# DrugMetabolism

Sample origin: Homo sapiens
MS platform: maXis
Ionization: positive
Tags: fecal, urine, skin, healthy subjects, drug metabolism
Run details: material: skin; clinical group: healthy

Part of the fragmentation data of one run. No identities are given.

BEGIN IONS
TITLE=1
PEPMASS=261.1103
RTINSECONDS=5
115.0350 10
199.9915 10
213.9687 18
214.9276 7
214.9756 6
221.0838 12
254.9481 6
254.9965 9
259.0448 8
261.1070 100
END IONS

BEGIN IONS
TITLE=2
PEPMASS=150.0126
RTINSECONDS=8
89.0607 51
105.0300 100
131.9938 56
146.0264 36
150.0099 51
END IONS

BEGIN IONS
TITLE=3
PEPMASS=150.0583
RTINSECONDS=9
105.0290 100
132.0033 15
150.0566 59
END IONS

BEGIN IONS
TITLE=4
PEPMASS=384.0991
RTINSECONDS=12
120.0286 33
149.0554 60
216.9534 37
234.9609 31
331.2176 39
351.0199 30
355.0974 26
356.1062 40
357.1007 24
384.1012 100
END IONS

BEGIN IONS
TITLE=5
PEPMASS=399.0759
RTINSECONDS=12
149.0582 17
197.0129 36
214.9164 24
215.0210 17
234.9568 23
250.9390 44
267.0512 18
285.0622 12
362.8846 14
399.0760 100
END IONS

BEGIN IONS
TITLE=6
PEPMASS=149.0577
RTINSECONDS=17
84.0397 19
102.0520 7
103.0543 4
104.0280 3
104.0652 2
105.0297 12
130.0464 12
133.0285 6
149.0574 100
END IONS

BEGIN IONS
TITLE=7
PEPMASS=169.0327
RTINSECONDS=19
107.0454 8
113.0118 7
114.0871 8
130.0494 14
141.0335 15
144.0318 10
150.0123 8
152.0310 11
162.0717 8
169.0337 100
END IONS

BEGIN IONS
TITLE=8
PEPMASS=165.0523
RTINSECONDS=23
108.0608 7
119.0462 20
121.0650 8
123.0398 100
125.9839 7
128.0205 7
142.0368 10
147.0381 37
155.0423 8
165.0493 61
END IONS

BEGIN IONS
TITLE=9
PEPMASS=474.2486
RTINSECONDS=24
86.0912 12
132.0984 100
133.1029 10
163.0730 40
164.0751 7
170.0847 6
261.1133 6
338.0947 7
354.1227 5
365.1336 7
END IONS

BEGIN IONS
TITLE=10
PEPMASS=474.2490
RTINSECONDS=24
86.0784 8
86.0906 7
95.0744 7
120.0537 9
132.1001 100
163.0733 44
164.0771 7
337.1079 29
338.1056 9
345.0063 7
END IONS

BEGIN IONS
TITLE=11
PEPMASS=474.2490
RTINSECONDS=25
132.0987 100
148.0596 8
163.0719 37
164.0757 6
275.9900 7
285.1094 6
297.0329 6
327.0610 6
337.1056 9
338.1067 10
END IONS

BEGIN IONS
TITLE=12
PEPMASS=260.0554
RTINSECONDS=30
98.9847 55
127.0845 57
142.9347 100
161.0587 52
164.0090 73
172.9397 66
187.0022 68
195.0998 73
215.1635 89
236.9568 52
END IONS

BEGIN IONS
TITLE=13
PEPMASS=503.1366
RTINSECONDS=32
213.9977 7
255.1147 7
280.0055 8
293.0255 7
297.9899 7
340.1066 8
341.0794 25
423.0406 7
500.0950 7
503.1356 100
END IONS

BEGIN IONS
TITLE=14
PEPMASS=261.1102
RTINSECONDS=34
181.0191 10
185.0413 12
191.0446 9
203.0678 11
207.1411 9
221.0386 9
225.0177 10
230.0693 9
246.1133 12
261.1073 100
END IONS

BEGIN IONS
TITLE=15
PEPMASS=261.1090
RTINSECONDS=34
85.0178 8
154.9631 6
160.0379 7
180.0360 13
181.0520 7
183.0620 8
188.0349 8
228.0240 7
237.1483 7
261.1073 100
END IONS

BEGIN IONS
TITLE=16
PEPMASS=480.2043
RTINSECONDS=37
120.0764 29
149.0565 11
157.1205 7
166.0836 100
167.0869 16
233.0809 18
317.0106 8
320.0026 11
333.1588 7
337.1024 32
END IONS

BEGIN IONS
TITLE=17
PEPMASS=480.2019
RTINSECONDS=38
120.0768 26
121.0787 10
166.0832 100
167.0914 12
258.8725 5
294.0201 5
313.1054 6
337.1054 11
338.1175 7
398.0220 6
END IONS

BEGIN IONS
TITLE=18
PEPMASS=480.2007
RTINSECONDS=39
120.0758 39
166.0838 100
167.0880 15
168.0669 5
183.9835 4
261.1049 5
301.9095 6
337.1060 16
385.0514 4
478.0728 5
END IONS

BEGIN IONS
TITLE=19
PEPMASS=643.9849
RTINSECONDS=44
221.0429 100
414.8251 79
435.0223 100
460.0495 86
473.8622 86
493.4955 86
510.9981 79
536.0105 83
553.9349 86
641.2224 86
END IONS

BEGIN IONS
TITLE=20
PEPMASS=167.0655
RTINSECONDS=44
84.9528 11
104.9723 5
120.0773 15
143.0343 15
143.9811 6
145.0177 8
149.0506 5
153.0417 10
162.0051 13
167.0665 100
END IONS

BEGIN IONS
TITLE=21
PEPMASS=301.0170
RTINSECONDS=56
185.0802 10
186.0884 7
186.1173 5
221.0577 100
222.0630 10
223.0488 11
236.0582 5
239.0850 5
243.0023 6
301.0180 12
END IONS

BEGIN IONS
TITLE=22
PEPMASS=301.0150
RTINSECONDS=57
160.0907 3
185.0779 8
186.0870 17
205.0250 3
219.0435 4
221.0579 100
222.0555 9
223.0502 14
235.0592 4
247.1642 3
END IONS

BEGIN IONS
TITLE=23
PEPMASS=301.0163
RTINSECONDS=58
185.0763 3
186.0874 20
204.0285 3
208.0083 3
221.0580 100
222.0593 8
223.0575 13
255.2799 3
264.9688 2
301.0151 12
END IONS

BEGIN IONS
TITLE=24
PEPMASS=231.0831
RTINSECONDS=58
94.0612 44
131.0014 27
135.9454 51
140.9858 42
180.9850 28
188.1137 50
213.0008 34
215.0184 47
221.0605 30
231.0799 100
END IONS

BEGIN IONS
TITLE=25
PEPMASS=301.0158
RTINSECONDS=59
157.0828 4
185.0798 12
186.0862 14
204.0285 4
219.0446 3
221.0576 100
222.0563 12
223.0528 17
281.1228 3
299.0634 3
END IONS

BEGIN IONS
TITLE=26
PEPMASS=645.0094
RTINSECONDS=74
315.1287 40
327.9357 26
337.1034 100
338.0651 42
342.0084 30
393.4555 37
449.8944 27
510.9662 27
514.9661 36
645.0123 96
END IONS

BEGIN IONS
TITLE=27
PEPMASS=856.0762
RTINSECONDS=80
233.0797 69
235.0599 100
236.0631 17
239.0221 10
526.5853 13
562.1324 11
642.3616 10
644.0169 45
645.0353 26
686.0613 10
END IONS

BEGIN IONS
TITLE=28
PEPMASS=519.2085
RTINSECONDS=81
143.0647 9
188.0693 87
189.0721 14
205.0964 100
206.0939 14
256.8878 10
284.0426 8
337.1066 22
360.0446 9
423.8670 9
END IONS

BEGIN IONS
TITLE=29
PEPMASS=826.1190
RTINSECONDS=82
188.0694 24
189.0750 3
205.0953 20
207.1214 3
413.9844 3
483.0266 3
622.0278 100
622.1100 5
623.0358 16
659.8990 3
END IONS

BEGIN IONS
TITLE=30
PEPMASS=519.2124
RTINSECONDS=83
149.0148 12
188.0705 32
205.0963 100
206.0992 18
337.1106 7
338.0999 6
427.1021 7
460.5218 7
500.9873 7
504.0327 6
END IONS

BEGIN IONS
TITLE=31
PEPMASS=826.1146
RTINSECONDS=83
188.0686 9
205.0976 29
206.0976 13
209.0776 5
507.8745 4
540.0051 4
621.8912 5
622.0292 100
623.0306 18
755.7433 4
END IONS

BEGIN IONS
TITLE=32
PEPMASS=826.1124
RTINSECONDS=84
188.0701 18
205.1046 20
209.0774 5
242.1208 8
622.0292 100
623.0242 10
624.0300 5
626.4335 5
644.0115 6
742.8175 5
END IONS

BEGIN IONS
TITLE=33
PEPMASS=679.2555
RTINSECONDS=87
115.0347 12
337.1030 47
365.1369 100
366.1389 37
369.1187 10
479.9747 10
503.5063 10
538.9056 9
589.1208 11
635.6794 9
END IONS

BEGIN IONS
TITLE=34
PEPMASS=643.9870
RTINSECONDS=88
164.9223 47
376.8750 51
400.9117 53
406.4820 55
480.9194 61
484.9945 47
555.0440 49
566.0586 57
582.0190 80
641.0083 100
END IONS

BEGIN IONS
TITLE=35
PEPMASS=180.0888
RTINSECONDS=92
130.0523 8
139.9596 10
143.1126 8
146.0556 8
146.9884 8
168.0553 6
168.0912 9
171.0836 91
173.0841 8
180.0920 100
END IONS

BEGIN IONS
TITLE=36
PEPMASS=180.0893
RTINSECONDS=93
97.0978 12
127.0041 6
140.9762 9
152.9521 8
155.0315 7
157.9893 5
159.9663 6
171.0832 96
173.9192 9
180.0889 100
END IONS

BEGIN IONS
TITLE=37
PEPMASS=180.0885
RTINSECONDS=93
97.1064 8
105.0278 13
118.0442 7
125.0986 8
140.9551 9
151.0665 5
154.9427 8
162.0763 8
171.0836 100
180.0893 82
END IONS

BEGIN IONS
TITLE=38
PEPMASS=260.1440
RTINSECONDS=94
86.0908 37
97.0993 16
132.0803 15
132.0971 44
143.1038 43
171.0830 31
180.0904 100
200.9905 15
217.0752 34
223.0212 17
END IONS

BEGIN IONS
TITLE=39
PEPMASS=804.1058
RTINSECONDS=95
183.0979 100
184.1001 16
241.0780 3
484.9114 4
613.9612 4
644.0104 20
645.0186 4
650.1543 3
660.2102 5
751.6411 4
END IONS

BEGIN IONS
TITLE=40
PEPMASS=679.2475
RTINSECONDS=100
318.9501 8
337.1090 31
338.1042 10
341.3582 6
365.1362 100
366.1428 26
513.4210 7
523.4958 7
542.4146 6
601.4628 6
END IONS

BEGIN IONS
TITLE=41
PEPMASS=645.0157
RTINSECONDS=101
228.9042 42
337.1082 100
416.1224 42
457.0350 58
469.4958 42
504.0358 61
549.3173 56
549.8524 41
643.0651 58
645.0069 80
END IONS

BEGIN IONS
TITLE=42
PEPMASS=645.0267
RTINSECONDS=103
328.0760 23
354.8585 20
418.9897 20
431.0559 17
487.4913 17
497.9388 21
512.8484 21
564.3006 17
594.6597 18
645.0172 100
END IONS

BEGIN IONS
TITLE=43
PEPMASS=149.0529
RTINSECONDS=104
95.0431 21
105.0320 100
128.0168 24
132.0006 17
END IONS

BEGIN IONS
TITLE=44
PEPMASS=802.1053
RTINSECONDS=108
181.0816 100
183.0953 25
258.8732 9
501.0445 8
514.8845 9
573.3184 9
580.9339 9
622.0291 11
644.0217 9
693.8871 9
END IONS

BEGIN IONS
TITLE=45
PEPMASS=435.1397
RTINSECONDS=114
151.0531 9
175.0379 5
190.0614 6
225.1101 6
261.1104 7
278.0328 6
303.0865 100
304.0884 24
305.0886 12
324.9645 6
END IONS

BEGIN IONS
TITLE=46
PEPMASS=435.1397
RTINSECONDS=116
123.0408 4
133.0577 2
151.0387 10
152.0394 2
303.0865 100
304.0905 11
305.0976 3
345.0018 3
END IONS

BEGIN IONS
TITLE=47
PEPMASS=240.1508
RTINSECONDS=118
89.0539 100
117.0863 7
125.0269 11
133.0822 35
134.0864 12
163.0471 8
163.0728 17
166.0551 8
177.1109 21
196.1294 7
END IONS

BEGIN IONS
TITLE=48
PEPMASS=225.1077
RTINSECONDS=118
105.0271 8
110.0770 7
144.0891 6
147.9714 6
165.0549 6
203.0353 7
207.1286 9
208.0950 7
215.0259 16
225.1099 100
END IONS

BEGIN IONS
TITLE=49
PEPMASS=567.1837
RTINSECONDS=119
151.0705 8
199.0547 7
215.0316 8
303.0849 100
304.0875 25
337.1022 10
366.1418 8
435.1319 31
436.1368 7
565.1970 9
END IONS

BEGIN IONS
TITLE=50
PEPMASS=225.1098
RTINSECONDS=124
126.0515 3
127.0754 3
136.0632 4
165.1001 5
184.9631 5
185.0033 3
190.0025 3
207.0955 3
207.1358 4
225.1089 100
END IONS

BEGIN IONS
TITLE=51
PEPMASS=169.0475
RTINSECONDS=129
85.0619 4
99.0407 5
109.0245 5
109.0624 5
111.0113 4
111.0390 6
126.0260 10
141.0505 26
151.0726 5
169.0468 100
END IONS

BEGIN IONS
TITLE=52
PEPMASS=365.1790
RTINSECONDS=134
183.0536 4
185.0769 5
240.9452 4
257.0679 5
258.1467 5
324.1993 12
347.1239 5
347.1661 25
363.1741 5
365.1764 100
END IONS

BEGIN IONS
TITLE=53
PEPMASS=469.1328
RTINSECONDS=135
183.0639 10
223.0916 9
256.0528 9
257.1326 10
296.1042 13
403.0896 15
407.1280 9
443.0899 10
467.1828 9
469.1330 100
END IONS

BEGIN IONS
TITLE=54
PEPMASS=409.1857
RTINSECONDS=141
197.1172 32
239.0837 33
249.0377 30
251.1261 42
313.0759 42
315.1905 32
336.8520 36
363.1843 32
391.2045 100
407.1908 56
END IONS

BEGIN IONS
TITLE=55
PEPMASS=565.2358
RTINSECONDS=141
249.1113 7
251.1242 100
283.1143 7
306.0881 7
323.2135 7
337.1051 45
352.1966 9
430.0483 8
562.2686 9
563.1475 15
END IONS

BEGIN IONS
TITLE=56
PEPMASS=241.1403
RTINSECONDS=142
104.0685 7
105.0286 7
115.0698 7
127.0642 6
132.0965 8
197.0787 8
197.1275 10
221.1015 8
225.1088 7
241.1396 100
END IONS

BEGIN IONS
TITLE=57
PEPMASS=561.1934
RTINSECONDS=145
176.1171 8
217.0376 9
249.1026 8
261.1152 8
337.1142 14
365.1366 10
398.1318 12
399.1501 13
484.1684 8
561.1966 100
END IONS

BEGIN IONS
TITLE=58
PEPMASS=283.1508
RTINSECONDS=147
130.9865 3
161.0948 3
172.0558 8
211.0501 3
231.1490 3
242.2724 3
265.0553 3
265.1393 16
281.1333 6
283.1492 100
END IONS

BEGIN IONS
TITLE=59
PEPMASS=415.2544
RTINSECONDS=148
87.0378 13
89.0540 77
133.0835 97
177.1114 100
221.1328 16
327.1930 14
371.2316 15
413.1508 14
413.2399 20
415.2577 87
END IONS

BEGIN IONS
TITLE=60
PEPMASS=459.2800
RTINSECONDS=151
89.0544 71
131.0654 14
133.0824 100
134.0819 13
177.1110 27
215.1366 12
221.1350 15
249.1108 12
251.1171 10
459.2834 89
END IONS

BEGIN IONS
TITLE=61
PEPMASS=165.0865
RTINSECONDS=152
86.0542 6
105.0315 12
107.0452 6
123.0420 7
123.0764 11
137.0608 9
149.0816 6
149.1035 7
156.9538 5
165.0861 100
END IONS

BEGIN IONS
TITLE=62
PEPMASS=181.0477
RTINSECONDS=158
87.0429 8
116.9261 5
123.0062 8
142.0234 12
147.0638 5
150.0577 6
159.9649 15
168.0373 6
171.0519 7
181.0464 100
END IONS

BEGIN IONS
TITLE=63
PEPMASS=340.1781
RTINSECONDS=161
105.0293 3
163.0750 13
181.0486 8
193.0443 3
275.1270 3
316.1605 4
325.0987 4
338.1089 37
338.1706 6
340.1796 100
END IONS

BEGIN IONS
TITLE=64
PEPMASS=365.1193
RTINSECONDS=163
127.0346 22
167.0672 23
252.0830 24
256.0894 21
349.1757 35
362.1834 22
362.6936 100
363.1136 27
363.1828 51
363.2245 30
END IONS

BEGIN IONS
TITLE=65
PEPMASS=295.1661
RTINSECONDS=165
87.0378 2
121.0369 3
139.0184 1
139.0468 36
139.1059 2
140.0497 2
249.1521 2
277.1494 1
293.1358 2
295.1655 100
END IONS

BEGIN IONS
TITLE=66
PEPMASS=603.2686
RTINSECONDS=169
227.0563 7
245.0679 11
263.0802 14
264.0857 3
337.1046 3
365.1358 4
415.1641 100
416.1669 18
417.1663 4
433.1699 4
END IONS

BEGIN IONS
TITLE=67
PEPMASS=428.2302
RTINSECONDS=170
89.0539 7
133.0836 8
166.0852 5
177.1101 16
221.1358 5
333.2130 4
425.2103 4
425.7293 8
426.2577 4
428.2302 100
END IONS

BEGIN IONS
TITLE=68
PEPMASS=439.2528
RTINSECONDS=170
89.0552 100
133.0820 64
144.0749 55
166.0878 67
177.1109 68
188.1006 65
197.1055 18
210.1152 18
221.1387 24
232.1274 34
END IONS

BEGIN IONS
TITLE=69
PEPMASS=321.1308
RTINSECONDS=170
79.0437 3
105.0303 4
139.0470 4
197.1140 4
209.1170 3
211.0963 3
225.0947 3
263.0977 4
319.1592 4
321.1310 100
END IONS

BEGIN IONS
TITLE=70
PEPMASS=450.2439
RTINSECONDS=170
89.0554 4
133.0779 2
144.0727 3
188.1017 2
210.1183 2
254.1392 2
447.2375 4
447.7342 8
448.2305 4
450.2435 100
END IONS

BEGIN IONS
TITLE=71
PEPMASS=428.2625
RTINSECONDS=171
89.0543 100
102.0648 29
111.0661 13
124.0786 36
133.0833 66
146.0926 14
155.0979 39
177.1092 53
221.1378 15
238.1395 15
END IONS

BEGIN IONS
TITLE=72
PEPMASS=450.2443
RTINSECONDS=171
89.0544 27
124.0761 8
133.0833 40
146.0889 8
155.0966 15
177.1117 20
221.1393 10
447.7368 8
448.2317 8
450.2448 100
END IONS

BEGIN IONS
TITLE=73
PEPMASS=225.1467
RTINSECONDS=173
101.0552 5
125.0904 6
134.0596 6
149.0611 8
153.9657 6
161.9686 6
182.0336 6
197.0106 6
207.1330 21
225.1447 100
END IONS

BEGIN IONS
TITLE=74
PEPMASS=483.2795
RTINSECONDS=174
89.0543 77
133.0828 98
144.0742 37
166.0883 100
177.1121 64
188.1025 61
210.1143 40
221.1402 25
232.1257 42
254.1415 36
END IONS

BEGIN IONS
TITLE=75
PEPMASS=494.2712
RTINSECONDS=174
89.0563 6
133.0834 5
151.0363 32
169.0498 8
185.0812 14
295.0772 9
313.0892 4
483.2838 5
491.2652 8
494.2716 100
END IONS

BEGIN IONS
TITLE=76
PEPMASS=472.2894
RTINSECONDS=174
87.0383 23
89.0540 30
111.0705 15
124.0757 18
133.0831 100
155.1002 23
177.1082 56
199.1239 23
221.1402 18
327.2797 19
END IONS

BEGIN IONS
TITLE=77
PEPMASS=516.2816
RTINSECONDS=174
89.0550 4
133.0862 3
144.0760 2
188.0995 2
505.2915 4
505.8013 2
513.2776 4
513.7748 6
514.2765 4
516.2841 100
END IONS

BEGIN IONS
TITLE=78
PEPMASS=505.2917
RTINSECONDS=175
89.0561 13
160.9920 10
267.0552 28
285.0642 28
295.0484 95
296.0532 22
313.0606 100
314.0601 18
459.1332 15
460.1345 12
END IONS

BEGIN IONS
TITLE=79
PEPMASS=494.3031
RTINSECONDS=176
133.0858 31
177.1105 36
221.1386 22
267.0506 29
285.0222 19
285.0653 49
301.0962 89
303.0299 100
319.1066 21
459.1351 43
END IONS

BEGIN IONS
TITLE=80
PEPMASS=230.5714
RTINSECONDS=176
105.0294 100
149.0569 21
150.0589 14
160.9869 10
163.0257 14
178.9997 20
197.0103 32
207.0531 21
215.0226 42
225.0648 13
END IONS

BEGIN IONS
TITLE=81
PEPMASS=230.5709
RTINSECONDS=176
105.0295 100
106.0318 11
149.0574 26
163.0257 12
179.0008 21
181.0384 11
197.0108 34
207.0534 17
215.0216 36
225.0630 13
END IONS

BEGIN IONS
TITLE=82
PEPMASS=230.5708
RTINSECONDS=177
105.0289 100
149.0585 25
150.0589 14
160.9892 18
163.0252 20
179.0003 21
181.0384 22
197.0126 45
207.0492 15
215.0222 39
END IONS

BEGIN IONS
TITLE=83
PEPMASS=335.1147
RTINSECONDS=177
105.0289 9
149.0584 3
207.0529 2
230.0687 100
231.0703 5
267.0518 3
285.0628 5
END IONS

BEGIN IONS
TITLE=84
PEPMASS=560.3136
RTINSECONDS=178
89.0549 21
102.0627 13
124.0774 9
133.0836 33
155.0990 8
177.1108 33
199.1246 22
221.1360 9
351.1784 8
560.3095 100
END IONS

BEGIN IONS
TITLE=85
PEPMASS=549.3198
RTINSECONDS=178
89.0547 3
177.1122 2
233.0782 10
337.1044 100
337.1558 4
338.1089 17
339.1068 2
END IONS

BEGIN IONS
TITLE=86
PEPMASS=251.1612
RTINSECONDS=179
97.0967 4
101.0549 3
165.1654 3
169.0635 4
172.0450 3
176.0678 3
180.0896 5
195.1189 3
202.1525 3
251.1611 100
END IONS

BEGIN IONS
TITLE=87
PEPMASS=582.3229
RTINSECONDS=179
89.0552 19
133.0832 18
144.0760 6
177.1079 12
199.1253 8
243.1546 5
337.1070 5
579.3181 5
579.8203 9
582.3211 100
END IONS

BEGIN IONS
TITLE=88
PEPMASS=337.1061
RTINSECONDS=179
167.0711 1
178.0665 1
181.0446 2
213.1035 1
227.1323 1
233.1115 1
279.1160 1
319.1768 1
335.1831 12
337.1042 100
END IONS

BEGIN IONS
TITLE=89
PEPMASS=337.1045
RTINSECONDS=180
191.0470 1
209.0334 1
220.1049 1
230.0710 1
231.1294 1
264.0875 1
295.0469 1
319.1968 1
335.1829 11
337.1053 100
END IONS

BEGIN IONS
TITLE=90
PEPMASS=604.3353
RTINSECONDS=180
133.0807 10
183.0689 4
188.1005 4
289.1413 4
337.1137 5
365.1398 5
601.3193 7
601.8320 5
602.3478 6
604.3364 100
END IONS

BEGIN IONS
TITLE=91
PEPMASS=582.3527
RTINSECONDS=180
89.0529 34
124.0799 16
133.0831 100
177.1095 66
199.1228 20
221.1346 40
243.1490 28
267.1555 18
337.1036 35
579.3104 28
END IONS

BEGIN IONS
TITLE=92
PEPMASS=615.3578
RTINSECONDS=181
89.0546 56
133.0819 100
144.0732 30
166.0882 38
177.1054 24
188.1056 24
210.1117 33
232.1307 40
612.3293 27
615.3518 27
END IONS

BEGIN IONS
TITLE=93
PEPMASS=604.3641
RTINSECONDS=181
89.0541 54
133.0848 85
146.0902 30
177.1102 100
199.1250 29
221.1369 52
243.1534 54
365.1388 26
601.8657 44
602.3618 43
END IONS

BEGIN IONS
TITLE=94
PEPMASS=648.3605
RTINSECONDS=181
166.0887 6
337.1037 74
338.1043 10
445.1891 3
470.7109 3
637.3698 4
645.3563 4
645.8823 7
646.3890 7
648.3622 100
END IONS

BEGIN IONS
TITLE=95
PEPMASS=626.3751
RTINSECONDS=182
89.0528 5
133.0834 11
177.1086 8
221.1381 7
243.1487 4
622.0294 8
623.0323 100
623.8713 4
624.0358 26
624.3735 4
END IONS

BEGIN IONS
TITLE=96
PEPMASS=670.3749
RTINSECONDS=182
89.0546 8
144.0731 8
177.1108 6
181.1084 6
232.1308 6
325.1992 6
659.3950 6
667.3658 7
667.9028 7
670.3719 100
END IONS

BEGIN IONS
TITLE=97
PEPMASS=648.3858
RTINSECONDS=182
89.0540 9
133.0829 15
166.0857 6
177.1145 10
199.1236 6
221.1422 8
265.1596 5
335.1812 11
337.1069 100
338.1149 14
END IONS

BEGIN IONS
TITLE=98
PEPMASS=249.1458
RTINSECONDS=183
129.0483 19
130.0475 4
149.0590 4
179.0096 5
214.0142 4
219.0520 4
227.0771 3
231.0371 3
240.0721 4
249.1450 100
END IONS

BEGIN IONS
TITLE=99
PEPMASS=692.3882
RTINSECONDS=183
83.0414 7
179.0674 5
179.1010 6
184.1257 6
351.1808 6
377.1544 6
642.8471 6
689.8845 6
690.3867 8
692.3878 100
END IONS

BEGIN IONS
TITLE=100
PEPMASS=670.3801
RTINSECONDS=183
80.0493 15
133.0829 41
155.1025 11
159.1166 10
177.1101 10
185.1308 10
199.1271 16
337.1000 14
667.3560 11
670.3748 100
END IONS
